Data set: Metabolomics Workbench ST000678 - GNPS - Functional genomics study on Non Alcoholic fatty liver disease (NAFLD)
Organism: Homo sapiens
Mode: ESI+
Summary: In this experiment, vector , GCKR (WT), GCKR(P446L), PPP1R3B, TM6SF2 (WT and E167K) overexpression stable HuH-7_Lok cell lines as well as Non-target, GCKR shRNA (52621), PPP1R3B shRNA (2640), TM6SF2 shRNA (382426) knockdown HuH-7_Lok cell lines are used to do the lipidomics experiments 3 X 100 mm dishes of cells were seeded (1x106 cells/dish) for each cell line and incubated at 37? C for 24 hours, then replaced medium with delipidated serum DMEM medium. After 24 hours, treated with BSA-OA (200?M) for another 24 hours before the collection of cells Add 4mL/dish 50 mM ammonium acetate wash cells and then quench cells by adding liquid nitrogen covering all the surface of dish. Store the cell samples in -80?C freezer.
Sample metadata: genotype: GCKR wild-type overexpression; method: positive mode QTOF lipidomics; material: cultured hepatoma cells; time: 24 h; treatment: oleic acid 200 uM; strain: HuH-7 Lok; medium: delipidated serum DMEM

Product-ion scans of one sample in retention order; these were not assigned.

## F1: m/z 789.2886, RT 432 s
86.098/3
125.000/8
184.073/100
185.076/25
524.373/2
525.376/2
787.101/8

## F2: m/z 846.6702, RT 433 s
184.073/10
705.577/11
788.618/100
846.667/22

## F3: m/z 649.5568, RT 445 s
59.063/73
253.272/13
264.265/29
265.277/24
313.269/12
326.276/18
339.286/22
340.286/14
385.253/13
530.534/13
537.319/32
548.542/100
548.563/10
589.464/61
614.504/71
631.483/11
631.538/13
631.585/23
631.619/72
632.496/30
632.538/28
632.549/22

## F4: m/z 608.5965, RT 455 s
265.254/2
285.246/5
309.243/17
311.261/5
313.279/6
327.084/3
337.274/5
339.287/100
341.308/7
383.147/4
384.146/5
439.204/7
440.206/12
495.267/11
496.271/41
551.339/3
552.334/30
573.486/63
575.513/3
591.504/7

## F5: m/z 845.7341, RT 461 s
184.073/42
185.076/10
186.077/6
648.640/3
660.598/14
666.638/7
786.601/2
787.670/100
810.662/3
828.692/7

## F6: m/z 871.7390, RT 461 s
184.073/14
686.607/3
813.685/100
871.732/27

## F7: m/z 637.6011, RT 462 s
263.237/2
264.240/2
311.259/8
312.262/8
337.274/30
338.278/33
339.290/42
340.293/47
365.305/6
366.309/8
601.519/3
602.523/100
620.534/28

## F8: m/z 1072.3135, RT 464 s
221.085/1
223.062/1
266.999/2
281.050/4
295.100/1
297.087/1
341.016/5
355.070/15
371.102/12
415.032/1
429.089/9
445.118/10
503.111/5
519.144/2
577.134/1
593.153/1
664.460/1
665.466/1
815.200/1
1021.244/1
1037.275/10
1072.308/100

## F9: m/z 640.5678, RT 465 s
59.061/2
265.245/4
283.254/3
313.265/2
337.272/3
338.276/2
338.294/2
339.282/7
339.307/3
340.293/23
341.295/20
342.298/21
343.299/9
366.306/2
367.309/2
368.312/4
603.529/9
604.519/4
605.533/74
622.603/8
623.536/10
640.571/100

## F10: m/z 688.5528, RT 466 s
111.117/6
149.023/21
167.034/2
265.254/6
279.167/2
283.264/5
313.275/3
314.274/3
340.286/3
341.299/4
363.291/3
365.308/3
366.306/10
367.305/3
389.271/7
393.371/13
414.314/3
541.386/4
653.545/12
653.580/4
671.529/100

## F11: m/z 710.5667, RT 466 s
145.100/2
213.164/2
271.249/3
289.247/2
295.238/4
311.251/2
313.253/3
361.275/1
363.291/22
365.303/11
385.269/3
387.290/22
389.316/2
411.316/2
439.353/2
609.387/1
665.456/3
675.542/12
675.591/3
693.534/6
693.570/11
710.573/100

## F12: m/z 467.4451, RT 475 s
57.071/2
85.105/3
97.102/3
107.090/3
109.099/2
121.105/4
135.118/5
149.135/3
163.145/2
247.237/13
265.254/42
309.277/100
322.297/2
327.294/39
467.443/36

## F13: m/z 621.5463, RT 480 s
224.236/3
236.237/25
237.240/18
247.242/2
254.248/4
255.251/3
265.254/6
339.290/82
529.498/4
573.578/4
585.580/12
603.579/100
621.550/75

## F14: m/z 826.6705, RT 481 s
184.073/14
643.618/1
646.640/1
683.598/1
684.600/2
685.611/40
767.606/3
808.694/4
826.664/100

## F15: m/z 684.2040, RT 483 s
73.048/1
147.066/2
207.032/3
221.085/7
266.998/3
281.051/5
295.105/2
324.987/1
341.019/23
355.072/16
400.987/3
429.091/36
445.119/1
475.003/1
489.057/1
682.026/1
684.205/100

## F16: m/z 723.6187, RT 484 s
102.092/4
102.128/4
103.087/3
439.199/2
495.267/10
551.333/13
604.549/3
607.393/21
663.451/100
664.460/3

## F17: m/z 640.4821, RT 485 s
314.278/3
339.291/26
340.294/45
341.297/33
603.536/4
604.539/9
605.542/100
623.554/10

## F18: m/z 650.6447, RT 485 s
205.195/4
264.265/4
271.243/9
289.252/17
313.274/6
327.290/100
339.291/9
341.306/9
351.290/3
363.290/20
377.308/4
614.620/3
615.536/64
632.632/25
633.546/25
650.641/13

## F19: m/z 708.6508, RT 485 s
88.078/5
88.113/48
311.252/1
321.216/3
339.290/2
495.269/5
551.314/2
607.393/3
648.477/4
663.459/10
673.570/4
673.587/1
691.504/1
691.557/2
691.600/1
708.650/100

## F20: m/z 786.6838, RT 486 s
184.073/81
606.618/55
624.628/100

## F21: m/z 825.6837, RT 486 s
264.270/1
265.271/1
278.285/1
279.290/1
620.639/1
627.626/2
642.616/6
644.623/1
645.640/5
663.647/1
684.604/5
765.590/1
766.607/18
807.691/14
825.681/100

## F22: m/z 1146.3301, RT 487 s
221.084/1
267.000/2
281.052/3
341.018/4
355.071/12
371.102/11
415.035/1
429.090/10
445.122/7
503.106/3
519.135/2
577.131/1
741.205/1
835.176/3
835.675/4
835.721/1
836.183/6
841.722/1
977.632/1
1111.274/8
1111.317/2
1146.326/100

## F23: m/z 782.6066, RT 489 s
184.073/1
205.196/1
271.248/1
322.345/1
335.257/1
335.331/1
363.289/15
420.325/11
448.348/1
481.370/1
486.301/1
493.423/1
494.357/1
509.392/1
577.520/1
599.493/1
599.509/1
641.585/6
723.490/3
747.650/1
764.592/1
782.598/100

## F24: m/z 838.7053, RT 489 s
654.614/8
655.620/51
658.651/3
676.664/4
697.617/3
778.606/10
779.612/100
836.011/3

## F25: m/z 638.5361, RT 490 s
265.253/3
313.274/11
337.274/4
339.290/63
341.306/8
365.306/6
367.319/2
603.535/100
621.546/9

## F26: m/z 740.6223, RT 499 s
189.161/1
313.279/1
323.266/1
339.286/5
365.306/6
367.319/3
367.339/1
389.301/2
413.302/2
419.354/2
441.335/4
467.377/9
469.378/1
551.509/6
599.480/1
599.511/5
658.541/2
680.549/2
705.580/28
705.637/2
723.596/36
740.623/100

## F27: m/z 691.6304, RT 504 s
313.272/4
314.275/4
316.271/2
317.283/3
318.287/3
339.289/12
340.292/11
341.304/8
342.307/7
364.292/2
367.319/8
368.324/10
389.305/5
390.309/6
391.320/7
392.323/10
418.341/2
656.568/100
674.580/56

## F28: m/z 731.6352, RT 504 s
59.063/41
184.072/59
330.238/9
340.268/4
341.294/7
345.200/11
390.361/5
405.273/6
405.321/2
612.607/23
630.613/100
630.655/3
671.535/33
671.571/10

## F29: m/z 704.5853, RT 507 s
184.073/5
271.244/2
289.249/1
325.276/1
331.312/1
339.289/8
353.298/1
381.302/12
383.315/3
383.331/1
405.335/6
407.318/2
419.347/1
433.329/2
433.347/2
435.346/3
599.514/6
645.563/3
669.578/6
669.609/2
687.590/15
704.587/100

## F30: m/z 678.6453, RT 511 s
205.195/4
271.241/2
285.258/16
289.253/4
303.269/29
327.290/4
341.306/99
355.321/23
359.299/3
363.288/5
377.307/78
391.322/3
643.568/100
661.579/65

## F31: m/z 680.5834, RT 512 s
59.062/3
341.305/4
342.308/7
343.312/4
356.323/2
377.307/3
378.306/6
379.310/4
381.301/28
383.315/4
407.320/2
409.332/39
439.203/2
495.266/9
551.330/12
575.504/31
603.535/2
607.391/16
645.570/16
663.455/54
663.583/11
680.589/100

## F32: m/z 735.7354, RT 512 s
59.063/1
88.113/18
184.073/8
185.072/1
262.255/2
264.267/2
282.275/1
364.207/1
412.217/1
612.581/1
630.619/15
636.642/1
644.619/1
648.632/7
669.548/3
675.520/1
675.541/1
700.620/2
721.567/1
721.593/1
733.398/1
735.731/100

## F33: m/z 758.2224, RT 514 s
147.065/2
184.073/1
207.033/2
221.083/4
266.998/1
281.051/17
295.105/1
326.966/2
341.018/8
355.070/5
369.118/1
415.037/5
429.087/10
475.008/1
503.107/14
741.200/1
758.222/100

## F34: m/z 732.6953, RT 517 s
59.063/6
125.002/2
184.073/46
340.290/5
369.354/3
386.343/2
387.356/3
414.349/2
496.334/3
591.534/5
631.633/4
631.660/2
633.617/2
656.653/2
672.616/6
672.648/2
674.617/2
683.561/2
697.582/2
697.608/5
715.621/7
732.695/100

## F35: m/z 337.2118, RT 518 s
59.063/100
236.141/5
254.147/3
279.086/10
337.215/57

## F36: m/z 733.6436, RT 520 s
59.062/8
102.130/1
184.072/11
185.077/2
262.266/1
382.300/1
410.337/1
434.340/1
435.350/1
436.348/1
490.402/1
592.531/1
628.544/2
632.633/12
673.663/1
698.539/1
698.598/5
715.608/1
716.580/1
716.626/1
731.217/2
733.642/100

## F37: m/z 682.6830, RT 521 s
59.063/9
339.293/8
340.294/8
341.301/6
381.338/4
382.334/7
383.319/4
383.343/5
423.349/5
465.392/7
496.267/6
497.268/7
553.328/10
608.406/4
609.394/15
619.624/14
637.621/6
646.579/6
647.590/74
665.459/67
665.589/26
682.682/100

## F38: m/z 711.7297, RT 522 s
59.064/9
88.112/17
383.325/12
409.329/2
606.616/5
623.489/4
624.616/3
624.641/7
694.568/12
711.727/100

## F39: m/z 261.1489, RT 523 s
98.975/100
99.982/28
140.008/17
158.992/27
160.028/27
160.042/9
220.040/32
242.974/22

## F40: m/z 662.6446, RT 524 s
250.252/5
262.251/2
264.270/9
276.267/5
278.283/11
339.289/3
614.616/2
626.625/10
644.634/100
662.637/58

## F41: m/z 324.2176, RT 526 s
59.054/2
84.080/2
149.022/55
205.084/26
223.114/11
240.151/3
266.144/4
279.155/37
279.187/5
282.174/4
289.161/4
307.181/1
324.213/100

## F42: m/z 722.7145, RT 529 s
59.062/3
453.220/2
579.360/6
705.498/100
722.712/22

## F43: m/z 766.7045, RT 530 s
59.061/3
88.114/9
102.128/7
184.074/3
271.249/4
330.286/4
339.285/15
443.315/17
467.363/3
577.517/3
603.526/6
625.516/86
627.509/3
627.537/6
665.682/4
698.650/7
706.509/32
706.589/3
723.462/6
749.479/4
749.507/7
766.695/100

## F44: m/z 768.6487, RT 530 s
332.290/2
339.293/11
341.306/5
419.346/2
421.363/2
445.361/4
467.373/5
495.401/5
495.426/2
579.521/2
626.520/3
627.534/100
686.570/5
686.623/4
686.648/3
733.589/4
733.616/5
751.503/4
751.629/18

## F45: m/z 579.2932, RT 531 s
301.141/100
579.292/18

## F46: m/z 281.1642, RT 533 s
121.028/5
122.032/2
123.032/3
149.023/56
150.026/81
151.028/100
205.084/6
206.091/8
207.090/21
239.142/2
281.166/26

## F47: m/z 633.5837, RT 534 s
252.268/10
253.271/7
264.269/100
265.272/77
282.279/17
283.283/12
368.392/2
369.393/3
603.626/11
615.629/48

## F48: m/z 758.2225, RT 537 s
147.065/1
184.071/6
207.031/1
221.084/2
266.996/1
281.051/10
295.098/1
326.966/1
341.016/6
355.071/4
400.979/1
415.042/4
429.090/8
503.108/11
543.448/1
653.552/1
673.645/2
700.599/1
741.206/1
741.602/1
741.642/1
758.220/100

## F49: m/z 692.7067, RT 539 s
59.062/8
271.240/2
278.287/2
289.256/2
301.141/11
302.146/5
339.289/2
341.304/7
369.336/12
391.323/6
413.264/24
414.274/34
423.383/2
577.522/3
634.664/2
657.581/16
659.611/3
674.676/22
674.720/2
675.591/5
675.608/2
692.697/100

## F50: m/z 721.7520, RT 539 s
88.113/2
339.289/19
340.293/16
397.278/4
421.368/17
422.372/22
449.398/2
450.402/4
686.618/100
704.628/18
721.750/4

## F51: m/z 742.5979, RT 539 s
121.103/1
314.274/1
417.305/2
443.317/16
469.323/1
469.351/1
471.346/1
601.515/13
603.536/17
627.525/1
627.551/2
724.575/1
725.571/1
742.589/100

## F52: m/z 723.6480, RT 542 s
59.063/3
177.163/1
245.191/3
246.191/1
406.357/2
423.355/17
424.358/33
451.378/2
452.379/2
576.504/4
590.510/2
603.544/1
604.542/8
646.645/4
647.646/1
663.455/9
678.679/5
688.622/11
705.715/1
706.621/6
721.336/2
723.646/100

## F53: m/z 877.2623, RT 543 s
59.063/10
184.072/4
559.457/5
559.479/4
561.487/4
573.485/5
574.503/3
575.515/4
576.490/4
577.471/4
577.507/4
577.539/4
587.503/6
588.530/4
589.523/3
590.521/6
603.539/6
841.678/3
841.722/8
842.719/10
842.756/5
877.265/100

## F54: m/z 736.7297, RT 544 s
59.063/5
178.996/3
409.333/5
411.339/4
431.279/6
436.344/4
464.381/4
466.401/10
467.398/12
547.469/5
577.515/6
631.539/4
631.565/6
635.650/6
701.581/23
701.649/4
718.703/4
719.506/4
719.528/5
719.564/4
719.607/6
736.719/100

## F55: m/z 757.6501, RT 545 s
59.064/3
184.071/4
281.046/1
415.042/1
458.319/2
603.552/2
604.519/1
604.540/5
675.586/2
675.620/3
675.661/11
698.458/2
739.631/2
757.648/100

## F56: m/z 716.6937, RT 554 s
59.062/13
59.084/1
575.479/3
575.514/3
575.537/1
639.614/1
681.426/1
699.572/1
699.589/1
699.613/1
714.388/1
716.689/100

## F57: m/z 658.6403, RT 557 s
360.352/14
640.629/100
658.642/26

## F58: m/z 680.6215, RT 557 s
264.266/1
265.272/1
292.301/1
293.304/1
495.265/2
551.325/2
607.389/4
644.662/1
662.671/13
663.450/13
680.620/100

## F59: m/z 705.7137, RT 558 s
184.072/4
292.298/4
293.303/3
311.258/2
320.335/7
321.334/8
339.286/6
423.381/14
451.407/2
669.675/9
687.672/100

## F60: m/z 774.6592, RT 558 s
184.072/4
236.236/5
264.269/10
451.374/5
474.468/9
475.378/4
494.493/8
500.478/4
502.491/3
502.512/3
503.407/5
505.422/8
507.436/4
519.434/9
520.508/11
522.521/19
533.460/5
538.524/5
540.542/4
545.448/4
756.718/100
774.661/84

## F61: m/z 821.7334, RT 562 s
88.114/3
222.051/2
474.335/2
508.514/2
534.456/3
535.474/6
536.478/8
547.478/2
549.484/6
551.483/2
564.525/3
565.482/3
577.525/6
743.610/3
744.620/4
744.645/3
761.522/2
776.747/2
803.774/3
804.649/2
804.678/5
821.740/100

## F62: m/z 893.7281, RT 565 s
550.494/3
575.505/57
576.509/100
577.520/9
578.524/15
593.510/5
594.515/6
601.520/8
602.525/18
603.536/41
604.540/85
606.550/2
840.747/6
858.764/91
876.775/30

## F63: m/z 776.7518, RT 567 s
284.293/8
477.394/34
479.409/29
491.410/19
494.490/46
504.515/8
505.424/60
507.433/16
512.501/12
519.438/21
520.507/14
522.524/100
533.455/34
540.530/40
545.455/9
547.473/15
559.463/8
561.486/19
573.486/11
575.505/13
758.735/59
759.654/11
